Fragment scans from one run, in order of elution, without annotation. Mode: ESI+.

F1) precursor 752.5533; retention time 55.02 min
520.093 32
585.210 24
627.406 53
653.994 100
708.566 81
733.445 32

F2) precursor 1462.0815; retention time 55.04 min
577.565 14
578.589 11
603.613 43
604.549 24
692.758 11
693.772 8
717.993 9
718.711 72
719.591 69
730.718 7
732.745 19
733.840 12
744.623 100
745.733 71
758.766 11
770.741 19
771.698 9
1404.273 22

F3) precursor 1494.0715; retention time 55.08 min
706.628 15
707.675 21
708.625 18
732.612 29
733.643 40
734.619 99
735.638 25
748.630 17
760.589 100
761.616 68
762.674 20
774.652 17
775.640 11
786.664 7
787.702 15
788.664 15
943.830 10
1435.169 10

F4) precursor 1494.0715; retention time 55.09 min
603.734 13
706.644 42
707.648 52
732.662 77
733.693 80
734.688 45
746.744 12
747.731 11
760.656 100
761.690 55
762.756 15
774.691 18
775.710 13
786.637 25
787.673 34
943.726 10
944.696 8
1434.237 10

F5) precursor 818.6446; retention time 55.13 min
184.042 100
255.792 3
353.047 8
372.734 7
506.505 6
590.519 10
629.740 8
677.633 5
720.958 15
758.698 25
759.799 51
800.646 17

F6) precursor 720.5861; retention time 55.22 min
184.101 42
185.179 100
217.120 30
311.898 31
439.377 51
491.384 42
524.454 33
579.548 68
677.902 50

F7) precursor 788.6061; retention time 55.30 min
184.048 100
185.066 27
186.016 11

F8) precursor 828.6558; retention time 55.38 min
184.069 30
384.076 5
489.245 5
542.482 5
583.807 4
628.431 4
643.071 3
643.776 7
645.608 10
687.228 4
705.462 6
741.793 6
769.599 100
770.664 9
772.504 4
786.586 6
797.071 3
810.848 8

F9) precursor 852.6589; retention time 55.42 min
311.302 17
370.007 8
464.483 8
491.279 16
492.436 44
511.410 24
512.278 32
566.556 14
568.215 27
667.627 33
668.594 24
669.590 89
707.550 10
729.543 15
754.724 13
792.929 18
793.687 100
834.659 16

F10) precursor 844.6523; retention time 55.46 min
184.013 36
380.164 5
473.129 4
475.343 3
506.417 11
659.664 9
662.698 5
703.637 17
784.555 7
785.586 100
826.777 24

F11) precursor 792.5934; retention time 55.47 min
184.053 23
609.692 3
650.609 2
651.612 29
733.576 100
749.568 20

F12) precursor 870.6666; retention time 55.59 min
184.234 12
309.233 7
466.762 6
577.793 8
586.311 7
587.559 8
593.417 7
687.570 12
774.881 9
783.894 9
786.832 2
810.463 10
811.490 9
828.173 9
832.495 8
833.654 12
852.911 22
870.670 100

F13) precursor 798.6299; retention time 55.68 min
184.010 100
185.009 25
186.070 8
591.623 2
615.658 8
657.418 12
658.394 2
675.678 3
739.568 75
755.574 28

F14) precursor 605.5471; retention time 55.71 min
223.046 13
241.069 22
247.224 13
249.244 12
265.227 100
266.278 14
267.273 41
279.193 59
280.124 15
297.120 21
320.250 17
321.362 27
335.156 47
493.226 22
494.262 14
531.552 18
549.284 57
550.309 20

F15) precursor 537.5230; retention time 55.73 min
95.086 5
97.101 4
99.117 2
109.101 4
123.116 3
149.044 4
239.237 4
281.050 3
281.295 30
282.051 4
282.279 100
297.278 4
299.061 3
299.305 46
300.062 4
416.039 3
537.525 15

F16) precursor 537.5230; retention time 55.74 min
123.014 9
127.123 18
136.993 9
141.073 7
141.868 5
155.185 36
169.077 13
199.099 5
221.170 8
239.124 8
240.214 8
257.231 13
263.303 56
281.271 100
297.257 19

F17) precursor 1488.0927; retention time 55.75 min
603.665 32
604.624 25
692.688 6
706.660 5
718.594 75
719.589 27
720.603 5
732.633 15
733.709 6
744.581 34
745.638 28
756.639 7
769.574 6
770.645 100
771.692 34
784.685 12
796.691 8
1429.370 8

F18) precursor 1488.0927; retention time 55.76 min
603.583 49
692.725 10
706.724 7
718.627 75
719.713 13
732.689 16
744.732 52
758.704 8
768.869 10
770.062 18
770.728 100
782.750 12
784.717 19
795.889 6
796.856 12
901.786 8
953.672 8
1429.204 5

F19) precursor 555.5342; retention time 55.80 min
184.059 5
313.263 16
424.280 3
433.534 3
478.737 3
481.494 6
496.235 2
498.552 2
499.220 4
537.593 100

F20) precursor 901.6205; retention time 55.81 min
184.073 1
264.268 1
739.569 15
740.573 2
901.622 100

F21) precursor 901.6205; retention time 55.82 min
264.270 6
576.670 3
577.672 6
739.673 51
740.702 100

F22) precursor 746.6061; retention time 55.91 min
184.029 100
185.011 17
186.011 3
505.458 3
603.621 3
604.632 11
605.594 34

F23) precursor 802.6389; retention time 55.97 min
184.037 100
185.047 18
186.122 8
390.400 8
488.235 2
538.446 2
613.723 4
619.717 2
661.521 2
704.856 5
742.849 3
743.597 13
745.775 2
780.605 4
784.704 12

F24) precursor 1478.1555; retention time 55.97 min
692.563 5
718.632 99
719.640 15
720.643 8
732.634 37
733.669 29
734.635 12
744.669 23
745.644 18
746.599 8
758.692 32
759.662 32
760.642 100
774.766 14
901.740 6
943.728 8
1418.476 6
1419.256 6

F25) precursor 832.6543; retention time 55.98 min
184.043 5
463.433 8
537.352 7
550.513 6
579.529 9
649.575 100
676.538 3
691.160 7
756.724 6
773.469 74
774.081 29
777.234 7
789.548 9
796.772 16
832.658 26

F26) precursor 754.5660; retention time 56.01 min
93.070 2
95.086 5
109.101 2
121.101 3
146.982 6
184.073 12
266.283 5
267.287 5
364.261 13
365.264 19
366.267 9
389.305 49
390.308 100
391.311 70
549.523 7
571.509 4
695.498 26
754.570 7

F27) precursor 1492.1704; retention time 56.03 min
718.633 88
720.681 31
721.623 31
732.622 28
744.686 35
745.661 46
746.666 63
747.685 36
748.729 17
758.608 10
759.724 8
760.702 18
770.678 29
771.673 38
772.684 16
774.670 100
788.681 10
957.632 9

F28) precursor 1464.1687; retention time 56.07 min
718.661 28
719.662 31
720.628 100
732.664 4
733.741 4
734.664 12
744.649 93
745.650 36
746.707 17
758.667 18
759.708 5
901.743 3
902.711 3
903.701 6
927.739 10
928.653 3
1404.217 3
1405.182 7

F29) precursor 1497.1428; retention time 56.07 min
603.582 12
720.655 78
721.694 100
722.681 66
734.722 11
735.766 20
744.693 21
745.707 11
774.634 35
775.686 77
776.739 41
789.763 15
790.771 15
958.693 12
1124.846 15
1137.021 19
1242.022 12
1437.281 12

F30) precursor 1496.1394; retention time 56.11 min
720.606 98
721.620 100
722.715 20
734.768 14
735.754 11
744.649 10
774.686 53
775.623 80
776.697 25
788.660 13
789.839 14
790.765 6
904.726 6
957.724 8
958.636 15
1123.923 10
1135.674 9
1136.754 8

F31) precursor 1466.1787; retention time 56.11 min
719.695 6
720.664 100
721.646 97
722.624 20
734.687 14
735.665 10
744.639 56
745.660 68
746.650 36
747.615 8
758.646 12
759.770 14
760.653 8
903.772 5
904.712 5
927.766 6
928.726 9
1406.217 7

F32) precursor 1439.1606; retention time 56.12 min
718.692 9
719.691 12
720.663 100
721.652 18
722.668 5
733.681 2
734.678 16
735.661 3
903.732 8
1381.187 3

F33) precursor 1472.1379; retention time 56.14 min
692.633 6
716.806 6
719.021 12
720.652 100
721.632 11
722.769 26
723.770 9
728.622 7
740.650 11
744.635 8
745.826 7
747.627 7
770.710 9
846.649 7
1040.995 6
1111.998 40
1112.962 23
1114.009 13

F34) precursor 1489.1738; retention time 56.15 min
720.685 71
721.663 24
734.758 12
744.683 70
745.678 60
746.669 100
747.677 27
758.733 11
759.664 10
760.650 13
770.675 65
771.664 23
784.730 12
927.775 8
928.767 6
929.778 5
953.723 6
1431.207 8

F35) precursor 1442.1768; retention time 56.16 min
720.691 82
721.645 100
722.621 21
734.667 13
735.681 16
736.701 4
903.707 6
904.718 9
905.818 2
1382.129 5
1383.304 3

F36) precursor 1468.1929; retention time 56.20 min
720.677 74
721.669 96
722.642 45
723.647 7
734.699 12
735.655 18
745.728 11
746.684 79
747.688 100
748.674 37
760.728 10
761.698 17
762.795 6
904.868 8
929.740 6
930.786 7
1408.292 6
1409.252 8

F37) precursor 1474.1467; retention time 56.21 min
683.581 8
704.734 6
718.637 5
721.744 13
723.681 6
730.791 12
732.861 7
734.971 7
735.792 5
742.753 25
744.814 5
745.789 5
754.635 23
770.785 10
1111.549 5
1113.138 100
1114.187 42
1465.498 5

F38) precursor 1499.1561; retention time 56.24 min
720.596 11
721.627 20
722.644 12
723.656 9
746.806 20
761.142 11
774.768 7
775.633 7
777.840 16
870.198 8
1113.299 22
1125.382 68
1126.275 62
1127.147 21
1137.656 29
1138.763 100
1139.808 42
1245.092 7

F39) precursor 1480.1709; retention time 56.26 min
719.785 5
720.671 100
721.634 13
732.586 4
733.650 7
734.624 16
735.672 4
746.691 9
747.686 6
758.665 14
759.711 17
760.636 58
761.678 4
773.862 4
774.680 12
903.460 3
943.679 6
1421.297 8

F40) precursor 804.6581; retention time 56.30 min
104.107 3
125.000 6
146.981 5
184.073 100
185.076 14
186.077 13

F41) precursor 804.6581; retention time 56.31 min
184.053 23
185.149 6
185.979 6
418.364 13
419.424 6
420.362 8
490.503 4
492.343 4
504.259 5
619.756 20
635.696 12
647.684 6
663.751 16
706.663 27
731.519 8
745.645 100
761.625 13
786.822 15

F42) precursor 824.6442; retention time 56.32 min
184.057 90
185.147 100
186.027 20
262.136 10
318.834 16
325.216 7
394.026 10
507.315 13
640.729 23
642.470 5
644.986 33
662.606 33
665.984 21
683.481 15
765.472 51
768.432 47
807.741 35

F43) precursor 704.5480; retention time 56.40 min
95.086 3
184.073 59
185.076 3
266.284 2
267.288 3
313.271 3
314.277 6
315.281 2
339.289 59
340.292 100
341.295 62
364.260 10
365.264 16
366.267 10
526.102 2
686.540 2

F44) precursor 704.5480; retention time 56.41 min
184.003 80
366.388 90
377.234 34
378.109 38
559.661 100
624.454 69
689.085 72
701.384 86

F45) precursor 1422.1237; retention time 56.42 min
433.843 28
665.686 13
720.750 100
735.777 51
903.809 42
904.827 12
1237.162 12
1280.041 11
1404.609 17

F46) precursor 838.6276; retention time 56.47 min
184.097 100
185.174 10
265.018 6
391.271 56
493.477 11
633.437 3
715.519 20
779.854 18
810.852 18

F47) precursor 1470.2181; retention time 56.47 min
125.000 5
184.073 100
185.077 21
186.077 10

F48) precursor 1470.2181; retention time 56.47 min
720.709 43
721.682 98
722.673 100
723.631 55
735.722 8
736.792 15
737.751 10
746.711 48
747.637 89
748.764 94
749.794 51
750.667 9
761.792 11
762.540 14
768.699 8
931.720 10
932.672 9
1410.268 10

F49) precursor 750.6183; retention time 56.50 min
125.000 3
184.073 100
185.077 43
186.078 42
187.081 9

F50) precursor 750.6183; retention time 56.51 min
184.010 100
185.009 50
186.054 57
187.146 7
364.316 12
387.295 7
390.317 17
464.400 5
537.690 2
566.713 2
632.619 4
652.637 5
653.600 8
707.663 7
721.906 7
732.692 8

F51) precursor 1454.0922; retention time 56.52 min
469.836 3
707.661 3
708.698 12
720.693 100
721.560 17
722.655 14
732.666 48
734.666 54
735.807 8
746.700 14
748.756 20
810.908 7
890.052 9
891.632 10
905.866 10
917.878 4
1213.821 5
1226.504 4

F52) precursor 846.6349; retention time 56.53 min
184.087 78
307.952 10
464.550 4
504.473 4
562.220 21
582.177 84
663.642 61
787.691 100
815.787 34
846.623 41

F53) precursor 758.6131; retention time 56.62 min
184.030 100
294.299 17
295.310 3
448.358 2
617.625 100
618.396 2
634.649 2
635.554 6
699.615 21

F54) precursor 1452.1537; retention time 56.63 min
398.297 8
586.262 12
707.100 57
719.486 40
720.723 49
732.716 18
744.723 34
746.839 87
747.777 29
750.734 18
787.805 22
851.316 20
915.889 73
931.986 100
1203.130 51
1274.649 14
1377.352 17

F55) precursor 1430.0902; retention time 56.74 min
342.663 30
578.279 18
727.676 28
728.700 100
769.253 23
1002.618 17
1088.777 20
1311.884 30
1342.588 7
1368.026 54
1386.147 9
1411.376 8

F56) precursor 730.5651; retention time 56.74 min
95.086 4
97.101 3
109.101 3
121.101 3
135.117 4
184.073 100
292.299 6
293.303 5
339.289 44
340.292 73
341.296 36
390.276 5
391.279 11
392.282 6

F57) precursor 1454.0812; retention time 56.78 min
561.709 8
706.639 25
707.667 34
720.652 100
721.596 80
722.756 18
732.729 25
733.734 58
734.511 19
735.702 20
746.738 48
747.737 81
748.688 25
761.616 45
915.800 12
929.802 11
1317.778 10
1394.747 34

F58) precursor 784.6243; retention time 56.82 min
184.098 40
320.397 5
486.341 4
487.247 9
488.277 38
489.254 2
496.655 3
519.346 4
520.226 9
544.210 11
586.551 3
601.464 6
643.724 4
657.035 3
660.580 44
724.872 5
725.570 100
766.984 3

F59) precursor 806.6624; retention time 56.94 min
184.134 3
262.255 4
358.114 2
359.240 4
519.401 3
581.178 4
609.488 3
614.722 5
623.733 14
626.736 100
628.941 4
644.717 48
683.659 8
701.609 2
708.770 2
747.612 21
753.440 3
792.691 3

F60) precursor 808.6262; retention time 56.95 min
183.991 20
625.513 100
626.630 3
628.730 7
646.985 3
667.749 7
710.727 2
748.875 7
749.547 69
750.287 3

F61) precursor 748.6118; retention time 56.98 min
183.992 100
184.974 26
186.064 10

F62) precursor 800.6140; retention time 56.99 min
166.176 5
184.107 100
371.329 3
383.327 10
397.390 3
440.403 4
460.933 5
511.326 4
532.605 11
536.700 10
550.654 5
612.434 10
659.703 12
677.571 5
712.568 11
757.628 29
774.160 8

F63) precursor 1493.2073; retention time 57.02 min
720.654 4
746.654 100
747.666 34
760.685 16
761.699 7
772.755 5
929.683 8
930.777 3
1433.282 3

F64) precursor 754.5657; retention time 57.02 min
361.296 16
362.304 26
363.272 16
392.315 65
393.300 100
394.312 55
613.517 12
695.661 2
735.652 4
736.590 30

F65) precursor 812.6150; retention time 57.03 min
184.083 100
184.897 12
207.880 11
423.087 3
473.724 5
486.309 3
489.323 12
490.309 8
528.247 13
546.327 4
568.956 5
627.595 11
630.748 5
714.620 9
753.772 19
769.353 10
794.945 20

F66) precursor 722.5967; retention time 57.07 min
184.024 100
185.040 29
186.049 11

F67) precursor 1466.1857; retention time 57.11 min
718.646 3
719.981 6
720.662 86
721.731 3
734.708 14
746.635 100
747.622 8
760.814 16
903.779 7
929.679 10
1407.216 4

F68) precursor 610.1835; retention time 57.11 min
149.045 17
167.055 4
221.084 29
225.043 3
239.095 14
266.999 4
281.051 16
285.010 28
299.062 20
344.977 5
355.070 100
400.984 11
415.037 10
418.995 7

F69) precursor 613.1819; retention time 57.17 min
149.045 90
151.041 29
221.084 71
222.084 49
223.080 38
239.095 33
285.009 88
286.010 88
287.007 100
288.007 52
299.061 33
300.062 40
301.059 37
355.070 42
356.070 79
357.067 96
358.068 100
403.982 36

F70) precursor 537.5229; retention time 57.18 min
99.028 8
113.134 7
126.915 9
131.015 3
137.046 3
155.126 34
165.154 3
169.195 10
183.194 2
225.287 52
239.294 16
279.019 4
281.199 100
282.211 5
297.302 49

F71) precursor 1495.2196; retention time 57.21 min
720.674 5
721.718 7
722.657 5
746.690 47
747.733 100
748.689 64
749.761 15
760.736 5
761.737 14
762.689 13
772.732 4
773.735 8
774.734 8
929.676 2
930.746 8
931.769 5
1435.201 5
1436.259 4

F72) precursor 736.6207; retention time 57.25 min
146.981 5
184.073 100
185.077 21
186.077 12
294.316 3
295.319 5
590.558 3
612.536 2

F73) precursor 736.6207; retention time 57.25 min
184.020 93
185.076 21
186.120 14
295.309 53
296.319 13
347.320 6
408.995 7
464.306 9
497.427 6
533.504 6
553.487 10
557.518 6
590.559 68
612.579 100
676.522 8
677.906 13
694.552 7
718.768 12

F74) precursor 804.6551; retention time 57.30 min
184.068 58
267.225 11
387.237 41
390.384 70
415.338 21
418.358 100
464.296 23
492.378 28
493.396 11
590.611 11
591.577 12
619.741 7
663.742 33
671.105 10
758.463 7
761.705 8
780.410 8
786.725 52

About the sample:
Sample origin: Homo sapiens
MS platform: LTQ Orbitrap Velos
Preparation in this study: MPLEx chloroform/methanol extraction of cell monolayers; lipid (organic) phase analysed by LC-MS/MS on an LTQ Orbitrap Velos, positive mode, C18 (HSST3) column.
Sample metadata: treatment: mock infection; strain: Calu-3; material: cultured lung cells, lipid extract; time: 7 h; method: lipidomics LC-MS/MS, positive mode, C18 column, LTQ Orbitrap Velos; extract: MPLEx chloroform/methanol, organic phase (lipids)
Project: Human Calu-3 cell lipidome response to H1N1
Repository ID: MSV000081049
